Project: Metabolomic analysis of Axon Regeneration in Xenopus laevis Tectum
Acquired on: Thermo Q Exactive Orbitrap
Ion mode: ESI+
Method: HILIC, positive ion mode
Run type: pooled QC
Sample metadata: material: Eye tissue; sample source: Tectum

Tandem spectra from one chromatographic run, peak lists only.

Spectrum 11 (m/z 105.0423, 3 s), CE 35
{"ions": {"59.0691": 122,"60.0814": 893,"61.0847": 999,"64.0163": 430}}

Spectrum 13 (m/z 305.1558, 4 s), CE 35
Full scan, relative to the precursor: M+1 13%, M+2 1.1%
{"ions": {"57.9678": 34,"58.0657": 76,"86.0608": 37,"91.0544": 177,"91.8627": 120,"92.0578": 45,"195.9799": 38,"302.3659": 39,"305.1558": 999}}

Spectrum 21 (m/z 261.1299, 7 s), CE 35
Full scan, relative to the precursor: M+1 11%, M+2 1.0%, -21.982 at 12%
{"ions": {"62.0478": 23,"62.0523": 22,"91.8630": 55,"158.8725": 23,"195.0373": 20,"261.1299": 999}}

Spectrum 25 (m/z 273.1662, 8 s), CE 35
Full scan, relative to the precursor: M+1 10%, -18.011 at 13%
{"ions": {"62.0490": 21,"83.9187": 20,"87.9978": 22,"93.9804": 20,"159.1248": 31,"195.9460": 25,"273.1661": 999}}

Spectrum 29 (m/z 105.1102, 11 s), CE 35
{"ions": {"54.9550": 10,"60.0813": 49,"61.0785": 13,"61.0847": 42,"64.0163": 15,"67.0413": 12,"69.9591": 12,"85.9715": 16,"105.1103": 999}}

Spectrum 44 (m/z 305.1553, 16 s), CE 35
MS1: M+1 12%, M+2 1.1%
{"ions": {"58.0657": 179,"91.0545": 538,"92.0578": 75,"212.2365": 113,"213.2400": 32,"305.1557": 999}}

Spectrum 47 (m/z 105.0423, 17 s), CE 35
{"ions": {"60.0814": 811,"61.0783": 150,"61.0847": 999,"62.0778": 95,"64.0163": 625,"69.0987": 104,"91.8614": 206,"91.8638": 166,"94.1005": 99}}

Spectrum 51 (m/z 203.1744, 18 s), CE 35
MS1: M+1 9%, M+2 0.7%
{"ions": {"75.8904": 405,"102.0914": 999,"116.1361": 453,"147.8990": 412,"153.0332": 460,"158.9126": 410,"193.8593": 472,"196.2295": 471}}

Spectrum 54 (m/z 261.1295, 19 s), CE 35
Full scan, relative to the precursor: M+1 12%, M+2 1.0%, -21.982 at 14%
{"ions": {"52.9083": 123,"67.0860": 120,"67.9543": 124,"142.8167": 140,"158.9102": 167,"184.1509": 139,"186.9860": 151,"222.0972": 153,"247.7761": 137,"261.1295": 999}}

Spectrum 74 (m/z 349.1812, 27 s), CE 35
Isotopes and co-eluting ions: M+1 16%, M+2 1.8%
{"ions": {"60.0880": 39,"62.0311": 45,"91.8611": 61,"91.8635": 100,"107.0436": 51,"111.8596": 44,"127.8595": 41,"145.8594": 51,"289.7658": 59,"324.1742": 46,"324.7700": 50,"339.9481": 47,"349.1819": 999}}

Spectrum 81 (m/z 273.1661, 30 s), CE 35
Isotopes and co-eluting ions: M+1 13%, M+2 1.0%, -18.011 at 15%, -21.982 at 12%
{"ions": {"54.9614": 19,"91.8619": 82,"98.9393": 18,"125.8744": 19,"158.9277": 17,"273.1661": 999}}

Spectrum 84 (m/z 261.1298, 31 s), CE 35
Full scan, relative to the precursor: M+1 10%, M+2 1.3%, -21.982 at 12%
{"ions": {"91.8632": 22,"167.8355": 22,"231.2711": 24,"261.1299": 999}}

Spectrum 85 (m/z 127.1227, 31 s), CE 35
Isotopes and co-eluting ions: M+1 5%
{"ions": {"60.5078": 27,"69.5021": 28,"87.7057": 32,"87.7105": 30,"87.7128": 58,"108.5281": 28,"123.3308": 31,"124.4211": 33,"127.1227": 999}}

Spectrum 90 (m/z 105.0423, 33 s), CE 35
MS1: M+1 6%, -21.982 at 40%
{"ions": {"58.0657": 123,"59.0691": 108,"60.0814": 705,"61.0847": 999,"64.0163": 234}}

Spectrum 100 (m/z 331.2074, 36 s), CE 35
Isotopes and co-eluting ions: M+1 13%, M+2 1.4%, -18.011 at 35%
{"ions": {"52.9357": 16,"54.0701": 16,"62.9889": 18,"91.8615": 39,"91.8640": 42,"93.9523": 21,"98.9317": 18,"195.8061": 24,"258.2514": 21,"259.2186": 20,"326.2663": 24,"331.2080": 999}}

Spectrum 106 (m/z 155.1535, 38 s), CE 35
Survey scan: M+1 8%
{"ions": {"58.0513": 44,"62.0430": 50,"73.0765": 354,"83.0860": 65,"91.8615": 130,"91.8641": 103,"93.9393": 55,"155.1537": 999}}

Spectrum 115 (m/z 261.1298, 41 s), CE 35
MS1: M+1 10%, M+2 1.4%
{"ions": {"52.9847": 24,"62.0770": 27,"74.9866": 25,"78.9117": 28,"80.8829": 31,"81.0235": 28,"91.8628": 45,"110.0928": 34,"131.0521": 29,"159.1067": 29,"261.1300": 999}}

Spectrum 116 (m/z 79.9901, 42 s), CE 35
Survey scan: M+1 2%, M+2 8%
{"ions": {"54.5880": 723,"55.0026": 999,"59.0647": 813,"61.0592": 661,"64.8464": 772,"64.9362": 828,"70.5001": 826,"73.4219": 859}}

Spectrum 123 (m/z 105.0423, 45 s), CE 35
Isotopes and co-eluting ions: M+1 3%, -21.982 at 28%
{"ions": {"59.0691": 106,"60.0814": 825,"61.0847": 999,"64.0163": 402}}

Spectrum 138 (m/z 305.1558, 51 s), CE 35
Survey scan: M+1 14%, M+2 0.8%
{"ions": {"54.0705": 8,"54.9701": 10,"58.0657": 56,"81.0491": 9,"91.0545": 160,"92.0578": 26,"162.8186": 12,"212.2364": 61,"213.2398": 26,"248.2028": 9,"305.1555": 999}}

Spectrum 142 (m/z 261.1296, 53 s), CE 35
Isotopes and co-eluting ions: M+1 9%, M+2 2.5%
{"ions": {"62.0547": 52,"120.0026": 68,"131.1382": 62,"185.9079": 54,"192.0057": 60,"196.2278": 66,"203.2166": 84,"222.0519": 56,"240.0474": 57,"248.0949": 66,"261.1299": 999}}

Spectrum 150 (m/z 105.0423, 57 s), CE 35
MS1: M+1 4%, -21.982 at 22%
{"ions": {"61.0848": 999,"62.0382": 610,"70.0546": 673,"81.0325": 838}}

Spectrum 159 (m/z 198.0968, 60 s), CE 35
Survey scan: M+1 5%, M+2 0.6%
{"ions": {"61.9100": 58,"78.0270": 48,"107.0157": 65,"112.0055": 54,"140.0726": 176,"198.0970": 999}}

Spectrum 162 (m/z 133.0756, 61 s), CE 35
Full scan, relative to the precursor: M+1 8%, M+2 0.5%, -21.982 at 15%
{"ions": {"56.9909": 44,"57.0231": 54,"68.0375": 44,"81.0263": 51,"87.9677": 49,"94.1219": 52,"133.0757": 999}}

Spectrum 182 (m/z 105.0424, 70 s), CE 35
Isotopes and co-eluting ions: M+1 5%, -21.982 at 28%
{"ions": {"59.9859": 606,"60.0814": 784,"61.0847": 999,"61.9284": 625,"64.0164": 733}}

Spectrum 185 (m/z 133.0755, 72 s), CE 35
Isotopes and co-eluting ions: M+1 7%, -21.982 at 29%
{"ions": {"60.0814": 6,"91.8631": 8,"93.9896": 7,"109.9992": 5,"133.0757": 999}}

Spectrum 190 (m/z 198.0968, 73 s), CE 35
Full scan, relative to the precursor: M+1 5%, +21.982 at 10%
{"ions": {"54.9600": 35,"62.0906": 34,"70.0221": 33,"81.0159": 32,"81.9429": 37,"91.8633": 68,"140.0724": 109,"153.0647": 38,"155.0392": 37,"198.0972": 999}}

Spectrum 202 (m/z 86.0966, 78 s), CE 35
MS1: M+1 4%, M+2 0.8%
{"ions": {"56.0502": 59,"71.0734": 566,"86.0967": 999}}

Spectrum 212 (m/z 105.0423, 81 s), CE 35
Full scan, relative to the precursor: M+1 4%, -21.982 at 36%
{"ions": {"51.0271": 832,"52.9017": 724,"54.9402": 719,"54.9579": 786,"55.0192": 663,"61.0846": 961,"62.0200": 999,"64.0163": 838,"91.8625": 988}}

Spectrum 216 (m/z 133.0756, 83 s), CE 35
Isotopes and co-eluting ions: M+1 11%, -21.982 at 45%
{"ions": {"53.9884": 31,"62.0259": 36,"62.0357": 33,"67.0660": 31,"67.0731": 30,"101.0631": 30,"133.0756": 999}}

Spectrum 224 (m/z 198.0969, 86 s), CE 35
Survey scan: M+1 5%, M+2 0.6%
{"ions": {"64.0426": 27,"91.8628": 59,"110.0871": 24,"117.8948": 26,"140.0724": 120,"182.0708": 31,"183.0779": 28,"198.0971": 999}}

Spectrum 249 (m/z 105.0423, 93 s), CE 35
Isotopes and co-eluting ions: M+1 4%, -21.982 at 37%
{"ions": {"54.9123": 321,"54.9608": 358,"54.9699": 437,"59.0195": 278,"60.0814": 643,"61.0846": 652,"73.0104": 314,"91.8627": 999}}

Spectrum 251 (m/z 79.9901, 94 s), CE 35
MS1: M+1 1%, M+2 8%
{"ions": {"51.7078": 937,"59.8449": 834,"62.1202": 982,"65.8828": 915,"68.8935": 999,"70.4397": 868,"73.6231": 897,"77.3715": 927,"77.8017": 892}}

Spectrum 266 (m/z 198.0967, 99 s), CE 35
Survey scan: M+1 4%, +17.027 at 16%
{"ions": {"52.9886": 82,"55.0230": 107,"91.8619": 122,"140.0725": 305,"198.0970": 999}}

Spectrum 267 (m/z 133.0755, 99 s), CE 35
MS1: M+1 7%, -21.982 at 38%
{"ions": {"54.8916": 26,"76.9719": 26,"91.8618": 29,"93.9427": 34,"102.0254": 29,"117.9796": 27,"130.9827": 32,"131.0598": 30,"133.0756": 999}}

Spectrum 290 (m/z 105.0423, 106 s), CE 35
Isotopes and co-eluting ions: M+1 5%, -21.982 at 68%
{"ions": {"60.0814": 953,"61.0847": 999,"64.0163": 593,"91.8609": 409,"91.8640": 667,"94.1122": 215}}

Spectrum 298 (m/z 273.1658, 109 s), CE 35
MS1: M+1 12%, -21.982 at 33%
{"ions": {"60.0848": 47,"62.0573": 53,"79.9101": 49,"83.1026": 52,"91.8618": 197,"171.8975": 55,"195.9015": 53,"196.0461": 57,"273.1663": 999}}

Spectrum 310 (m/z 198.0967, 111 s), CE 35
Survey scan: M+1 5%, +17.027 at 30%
{"ions": {"52.9648": 358,"60.8877": 321,"91.8632": 531,"94.0352": 452,"143.8780": 385,"175.8085": 371,"198.0968": 999}}

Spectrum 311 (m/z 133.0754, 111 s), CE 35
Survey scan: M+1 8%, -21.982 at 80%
{"ions": {"62.0499": 68,"64.9728": 77,"131.0180": 81,"133.0757": 999}}

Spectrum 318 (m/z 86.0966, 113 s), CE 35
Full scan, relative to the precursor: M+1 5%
{"ions": {"56.0501": 35,"71.0735": 607,"86.0968": 999}}
